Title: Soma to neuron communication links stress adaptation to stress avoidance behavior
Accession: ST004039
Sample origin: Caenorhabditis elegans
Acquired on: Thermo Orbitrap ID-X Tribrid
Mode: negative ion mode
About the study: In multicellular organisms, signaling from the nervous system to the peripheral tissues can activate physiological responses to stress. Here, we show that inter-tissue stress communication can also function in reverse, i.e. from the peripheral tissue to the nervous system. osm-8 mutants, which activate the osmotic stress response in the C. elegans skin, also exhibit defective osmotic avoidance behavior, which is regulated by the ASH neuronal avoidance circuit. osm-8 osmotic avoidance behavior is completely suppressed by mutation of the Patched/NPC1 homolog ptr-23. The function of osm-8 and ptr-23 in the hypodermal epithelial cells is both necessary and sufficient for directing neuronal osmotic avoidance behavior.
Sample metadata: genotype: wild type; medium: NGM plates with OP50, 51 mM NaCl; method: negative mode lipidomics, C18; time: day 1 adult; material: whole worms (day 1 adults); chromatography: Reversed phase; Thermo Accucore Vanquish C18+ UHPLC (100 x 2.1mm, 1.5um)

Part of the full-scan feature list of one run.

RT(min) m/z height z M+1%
7.85 812.5440 6.4e5 1 53
7.93 719.4651 6.8e5 1 50
7.95 708.4604 1.0e6 1 44
7.98 812.5225 6.1e5 1 56
8.03 862.5594 2.1e7 1 54
8.03 888.5746 1.5e6 1 56
8.10 824.5439 1.4e7 1 48
8.13 820.5125 9.7e5 1 50
8.13 337.3111 8.1e5 1 24
8.15 311.2955 1.5e7 1 21
8.18 812.5440 1.8e6 1 51
8.23 437.3997 2.5e6 1 31
8.26 869.5172 6.3e5 1 49
8.26 777.4705 6.0e5 1 48
8.28 850.5591 4.5e6 1 54
8.28 838.5592 3.6e6 1 50
8.28 439.4153 7.5e5 1 32
8.31 800.5439 1.6e6 1 52
8.31 382.3324 7.5e5 1 30
8.36 788.5227 1.7e6 1 51
8.41 750.5071 1.2e6 1 46
8.48 888.5748 1.3e7 1 55
8.51 733.4808 2.3e6 1 46
8.59 760.4914 2.9e6 1 49
8.59 566.4423 2.7e6 1 37
8.61 800.5439 2.4e6 1 46
8.64 722.4759 2.4e6 1 45
8.64 895.5326 1.1e6 1 52
8.66 812.5438 9.2e5 1 50
8.71 788.5439 1.1e6 1 44
8.74 808.5125 9.3e5 1 50
8.74 710.4758 8.1e5 1 42
8.81 864.5745 5.2e6 1 57
8.84 814.5383 7.1e5 1 51
8.86 850.5594 1.9e7 1 53
8.91 888.5746 9.2e5 - -
8.97 788.5439 2.9e6 1 47
8.97 876.5747 1.0e6 1 54
9.07 786.5070 1.3e6 1 52
9.12 826.5595 4.1e6 1 51
9.14 748.4914 9.1e5 1 46
9.19 814.5595 3.3e6 1 48
9.19 776.5442 1.2e6 1 46
9.19 698.4759 9.7e5 1 47
9.22 776.5225 1.6e6 1 53
9.22 627.5202 1.2e6 1 36
9.25 883.5328 6.6e6 1 52
9.25 710.4759 7.3e5 1 43
9.27 453.3946 2.6e6 1 33
9.30 325.3112 9.4e6 1 21
9.32 629.5359 1.6e7 1 39
9.35 890.5903 3.2e6 1 53
9.35 736.4910 6.4e5 1 48
9.40 826.5595 3.8e6 1 53
9.42 838.5591 5.0e6 1 53
9.42 693.4731 7.4e5 1 49
9.42 762.5070 6.3e5 1 53
9.47 748.4914 3.7e6 1 48
9.50 724.4918 1.0e6 1 47
9.52 864.5752 3.9e7 1 52
9.57 686.4761 2.0e6 1 42
9.57 566.4788 7.2e5 1 38
9.57 648.4608 6.0e5 1 40
9.65 840.5747 5.4e6 1 50
9.68 798.5281 7.3e5 1 49
9.70 802.5595 5.5e6 1 48
9.70 740.5457 4.1e6 1 40
9.73 852.5747 4.9e6 1 52
9.83 776.5439 9.9e5 1 47
9.83 712.4916 8.3e5 1 42
9.85 674.4761 9.0e5 1 45
9.88 747.4966 7.2e5 1 48
9.90 790.5385 5.5e6 1 49
9.93 890.5904 3.8e6 1 57
9.93 828.5753 9.9e5 1 45
9.98 790.5600 8.8e5 1 49
10.03 724.4919 1.3e6 1 47
10.06 814.5597 1.1e6 1 51
10.08 736.4921 1.3e7 1 43
10.08 802.5598 3.2e6 1 49
10.11 822.5285 1.8e6 1 46
10.11 728.5234 6.3e5 1 47
10.13 585.3290 2.1e7 1 39
10.13 840.5750 5.5e6 1 53
10.18 762.5073 2.3e7 1 47
10.23 852.5748 9.1e6 1 52
10.26 719.4889 1.9e7 1 50
10.28 828.5752 2.9e6 1 50
10.36 700.4918 3.1e6 1 41
10.36 659.5465 1.2e6 1 47
10.36 750.5071 1.0e6 1 51
10.39 662.4764 7.5e5 1 40
10.39 712.4917 6.9e5 1 43
10.44 866.5908 1.2e7 1 54
10.44 738.5076 1.1e6 1 51
10.51 674.4762 1.4e6 1 43
10.51 467.4467 8.6e5 1 33
10.56 339.3266 1.4e7 1 24
10.59 790.5597 3.0e6 1 46
10.62 828.5753 1.2e7 1 50
10.62 852.5748 2.1e6 1 53
10.62 788.5222 7.8e5 1 44
10.64 778.5385 8.7e5 1 49
10.64 688.4918 6.7e5 1 42
10.67 796.6528 1.8e6 1 47
10.72 671.5466 6.4e5 1 40
10.74 712.4918 3.8e6 1 41
10.77 700.4917 1.8e6 1 42
10.82 816.5752 4.7e6 1 49
10.82 738.5075 4.7e6 1 44
10.84 892.6061 1.4e6 1 57
10.84 792.5537 1.1e6 1 57
10.87 773.5330 1.5e6 1 44
10.92 750.5074 2.3e7 1 46
10.97 695.4888 2.2e6 1 49
10.97 726.5075 9.0e5 1 50
10.99 866.5906 4.5e6 1 55
11.05 738.5075 2.6e6 1 43
11.05 754.5384 1.6e6 1 42
11.07 878.5908 2.2e7 1 54
11.07 806.5333 1.5e6 1 52
11.12 764.5228 4.2e6 1 49
11.22 854.5904 4.2e6 1 52
11.22 774.5282 7.1e5 1 44
11.25 816.5752 3.6e6 1 48
11.27 800.5438 1.2e6 1 51
11.32 750.5072 1.2e7 1 48
11.32 726.5074 3.2e6 1 48
11.32 776.5226 1.4e6 1 51
11.35 842.5907 1.5e7 1 53
11.35 688.4918 4.8e6 1 42
11.37 721.5045 3.8e6 1 54
11.40 804.5754 4.0e6 1 46
11.43 792.5542 7.7e5 1 55
11.50 804.5539 2.4e6 1 55
11.55 714.5075 2.9e6 1 44
11.58 816.5754 8.2e6 1 50
11.58 726.5075 3.2e6 1 42
11.63 655.5516 8.7e5 1 40
11.65 830.5908 3.0e6 1 49
11.65 738.5075 1.8e6 1 46
11.73 764.5228 2.1e6 1 48
11.73 660.5418 5.9e5 1 41
11.76 657.5674 3.9e7 1 43
11.76 854.5904 3.1e6 1 57
11.78 776.5227 3.4e6 1 49
11.78 892.6061 1.5e6 1 57
11.78 768.5540 1.4e6 1 48
11.81 671.5467 3.7e7 1 43
11.83 811.6191 8.7e6 1 46
11.86 866.5904 4.2e6 1 53
11.86 529.4472 5.8e5 1 38
11.91 752.5229 3.3e6 1 47
11.91 721.5045 3.2e6 1 53
11.96 353.3423 5.2e6 1 25
11.96 671.4891 6.7e5 1 50
11.98 788.5439 7.4e5 1 46
12.01 868.6063 6.0e6 1 55
12.01 726.5075 1.6e6 1 47
12.04 714.5076 8.0e6 1 44
12.04 676.4919 2.1e6 1 38
12.06 880.6062 3.8e6 1 57
12.11 740.5234 1.5e7 1 45
12.14 702.5076 3.8e6 1 44
12.14 582.5103 2.1e6 1 37
12.16 792.5754 9.6e5 1 51
12.26 804.5754 1.6e6 1 48
12.34 714.5074 5.4e6 1 45
12.37 830.5912 2.1e7 1 51
12.39 728.5231 1.3e6 1 46
12.42 671.5467 1.4e7 1 43
12.47 794.5698 6.1e5 1 53
12.49 734.5127 1.5e6 1 50
12.52 697.5046 4.0e6 1 51
12.52 752.5231 2.8e6 1 48
12.54 790.5384 8.6e5 1 55
12.59 764.5232 2.8e7 1 46
12.62 817.6404 4.2e6 1 54
12.65 659.4891 2.4e6 1 43
12.67 818.5912 8.3e5 - -
12.72 880.6062 3.5e6 1 56
12.72 740.5232 2.1e6 1 45
12.75 702.5075 1.3e6 1 42
12.77 766.5389 3.2e6 1 48
12.82 778.5384 1.6e6 1 50
12.82 543.4629 8.1e5 1 34
12.85 756.5542 2.0e6 1 46
12.85 814.5595 6.3e5 1 45
12.87 868.6062 9.7e5 1 53
12.90 728.5232 9.8e6 1 43
12.92 687.5777 1.3e7 1 44
12.92 690.5074 2.3e6 1 42
12.92 367.3579 1.7e6 1 27
12.92 690.5517 9.0e5 1 49
12.98 752.5228 9.7e5 1 51
13.00 784.5490 1.2e6 1 48
13.05 856.6061 7.2e6 1 52
13.08 702.5075 5.3e6 1 41
13.08 596.5258 1.8e6 1 40
13.10 818.5909 3.7e6 1 53
13.13 723.5201 3.3e6 1 50
13.15 728.5232 1.1e7 1 46
13.18 844.6064 1.7e7 1 51
13.18 775.5487 1.1e7 1 47
13.23 716.5232 8.8e5 1 48
13.28 527.5043 5.7e5 1 40
13.33 740.5231 3.1e6 1 48
13.38 690.5074 9.5e5 1 40
13.41 367.3579 5.5e6 1 25
13.43 457.4260 1.7e6 1 29
13.43 543.4629 1.0e6 1 33
13.48 778.5385 2.2e6 1 49
13.48 762.5436 7.7e5 1 52
13.48 852.6114 7.6e5 1 48
13.48 786.5647 6.9e5 1 48
13.51 495.4780 2.0e6 1 35
13.53 868.6062 7.2e5 1 53
13.53 596.5259 5.9e5 1 42
13.58 754.5386 2.6e6 1 48
13.61 818.5909 6.9e5 1 50
13.64 766.5385 3.9e6 1 46
13.64 770.5698 1.3e6 1 53
13.66 870.6219 2.1e6 1 57
13.71 685.5045 3.8e6 1 47
13.76 882.6218 4.0e6 1 57
13.76 726.5439 6.7e5 1 49
13.81 748.5282 2.8e7 1 48
13.84 754.5383 4.0e6 1 49
13.89 806.5907 6.9e5 1 51
13.91 778.5383 2.5e6 1 50
13.94 742.5390 2.4e7 1 46
13.94 716.5232 1.3e7 1 42
13.99 832.6065 4.0e6 1 51
14.02 301.1660 6.0e6 1 12
14.02 361.1869 9.3e5 1 13
14.09 844.6062 7.9e6 1 53
14.17 724.5283 1.1e6 - -
14.19 756.5543 1.3e6 1 47
14.22 766.5385 2.7e6 1 50
14.25 750.5437 6.3e6 1 49
14.25 725.5337 6.5e5 1 59
14.30 833.6380 5.9e6 1 49
14.32 685.5984 6.3e6 1 43
14.32 381.3735 2.1e6 1 26
14.35 716.5229 4.2e6 1 45
14.35 832.6064 2.0e6 1 50
14.35 768.5541 1.7e6 1 48
14.37 699.5777 4.5e7 1 44
14.37 858.6217 2.3e6 1 54
14.37 702.5521 8.7e5 1 45
14.40 673.5045 1.4e6 1 45
14.40 894.6215 5.9e5 1 53
14.42 780.5539 1.9e6 1 55
14.45 699.5203 1.8e7 1 47
14.47 724.5281 2.5e6 1 53
14.47 870.6218 1.1e6 1 56
14.52 712.5282 2.2e6 1 48
14.55 742.5389 1.8e7 1 45
14.57 557.4785 4.4e6 1 40
14.57 704.5232 3.8e6 1 44
14.57 758.5696 9.4e5 1 45
14.60 685.5984 6.5e5 1 49
14.62 730.5389 2.3e7 1 43
14.62 786.5645 6.7e6 1 47
14.62 865.6640 2.1e6 1 54
14.62 820.6065 6.4e5 1 53
14.68 687.5201 1.1e6 1 48
14.73 750.5435 9.0e6 1 45
14.73 381.3735 2.3e6 1 27
14.75 858.6222 2.2e7 1 53
14.75 832.6066 2.0e6 1 51
14.75 725.5359 7.7e5 - -
14.78 610.5414 1.4e6 1 36
14.85 699.5777 5.5e6 1 46
14.88 714.5436 2.6e6 1 46
14.90 762.5436 2.9e6 1 46
14.93 713.5570 3.4e6 1 42
14.95 730.5388 1.0e7 1 45
14.95 756.5541 3.4e6 1 46
14.95 792.5541 3.2e6 1 49
14.95 788.5802 2.2e6 1 48
14.98 845.6713 4.0e6 1 54
14.98 595.5418 1.6e6 1 36
15.01 726.5439 5.1e6 1 48
15.03 675.5201 1.2e6 1 47
15.03 738.5438 9.4e5 1 52
15.06 768.5542 5.5e6 1 47
15.08 817.6433 4.4e6 1 52
15.08 687.5202 4.1e6 1 47
15.08 752.5589 2.9e6 1 46
15.08 784.5854 1.9e6 1 48
15.11 884.6375 1.8e6 1 51
15.11 713.5934 9.5e5 1 44
15.13 700.5282 1.8e6 - -
15.18 750.5436 9.3e6 1 50
15.21 715.6091 1.5e7 1 47
15.21 718.5389 3.1e6 1 44
15.21 718.5832 1.3e6 1 47
15.23 740.5596 5.3e6 1 48
15.26 701.5355 2.5e6 - -
15.28 571.4941 4.6e6 1 39
15.28 728.5595 4.2e6 1 41
15.28 764.5590 7.6e5 1 48
15.31 756.5542 2.5e7 1 48
15.31 847.6533 2.4e7 1 51
15.31 830.6356 3.6e6 1 50
15.31 770.6132 6.1e5 1 57
15.33 730.5387 1.4e7 1 44
15.33 846.6217 5.0e6 1 53
15.36 700.5281 9.0e5 - -
15.39 687.5201 3.1e6 - -
15.39 713.5358 9.2e5 - -
15.41 624.5570 6.6e5 1 40
15.44 702.5436 2.9e6 1 46
15.44 395.3891 2.2e6 1 31
15.44 715.5755 9.4e5 1 45
15.46 800.5801 7.8e5 1 51
15.46 768.5541 6.4e5 1 49
15.49 726.5440 3.9e7 1 45
15.49 663.5203 1.6e6 1 45
15.49 1454.0959 1.1e6 1 100
15.49 808.5465 7.9e5 1 44
15.51 752.5591 2.3e6 1 46
15.51 718.5388 1.6e6 1 42
15.54 688.5282 4.6e6 1 42
15.54 862.6614 1.9e6 1 56
15.54 555.5357 7.0e5 1 43
15.56 879.6796 1.0e6 1 53
15.59 782.5697 1.3e6 1 52
15.61 872.6375 2.4e6 1 54
15.61 764.5591 1.1e6 1 53
15.61 523.5093 8.7e5 1 36
15.64 745.5860 1.9e6 1 50
15.64 702.5423 1.5e6 1 40
15.64 794.5697 1.3e6 1 58
15.66 701.5359 1.8e6 - -
15.66 766.5754 7.7e5 1 44
15.69 754.5744 5.8e5 1 49
15.72 713.5359 9.9e6 - -
15.72 571.4943 8.5e5 1 35
15.74 741.3196 6.6e5 1 26
15.77 728.5597 3.3e7 1 44
15.77 395.3892 7.0e6 1 30
15.77 770.5697 2.6e6 1 45
15.77 485.4573 1.6e6 1 30
15.77 1458.1271 9.6e5 1 85
15.77 810.5623 7.0e5 1 55
15.79 1474.1218 8.9e5 1 81
15.79 718.5386 6.0e5 1 42
15.82 744.5544 2.5e7 1 45
15.82 654.5676 5.6e6 1 44
15.82 740.5594 2.3e6 1 42
15.82 594.5464 2.0e6 1 41
15.82 690.5434 2.0e6 1 39
15.82 657.5425 1.1e6 1 40
15.82 806.5695 9.5e5 1 54
15.87 714.5438 1.2e7 1 46
15.87 699.5413 1.8e6 1 42
15.87 834.6219 1.1e6 1 53
15.87 861.6694 8.7e5 1 54
15.89 752.5592 1.4e7 1 47
15.89 689.5359 8.9e5 - -
15.89 782.5698 6.4e5 1 54
15.92 872.6375 4.6e6 1 52
15.94 831.6594 2.2e7 1 52
15.94 686.5938 4.6e6 1 49
15.94 626.5727 2.3e6 1 41
15.97 677.5360 2.3e6 1 48
15.99 695.5828 7.6e5 1 42
15.99 259.1186 7.1e5 - -
15.99 913.6617 6.1e5 1 56
16.02 764.5594 1.0e6 1 45
16.04 742.5755 2.0e6 1 48
16.07 680.5833 8.0e5 1 43
16.10 713.6298 2.5e6 1 51
16.10 926.6537 6.6e5 1 51
16.12 844.6511 3.1e7 1 52
16.12 727.6090 2.0e7 1 46
16.12 861.6687 8.4e6 1 52
16.12 716.5601 7.8e6 1 44
16.12 784.6293 4.7e6 1 49
16.12 847.6254 2.8e6 1 53
16.12 730.5836 1.6e6 1 49
16.12 820.6066 9.5e5 1 53
16.15 714.5438 1.2e7 1 43
16.17 754.5747 4.7e6 1 47
16.17 727.5521 8.0e5 - -
16.22 701.5359 2.8e7 1 47
16.22 704.5104 6.9e5 1 49
16.25 729.5910 4.7e6 1 45
16.25 740.5593 4.0e6 1 48
16.27 770.5697 5.3e6 1 50
16.27 713.6295 3.6e6 1 51
16.27 732.5543 2.7e6 1 43
16.27 699.5413 1.5e6 1 46
16.30 876.6771 8.3e5 1 53
16.32 893.6953 3.3e6 1 50
16.32 651.5203 2.2e6 1 47
16.35 409.4049 2.9e7 1 28
16.35 646.5642 1.5e6 1 39
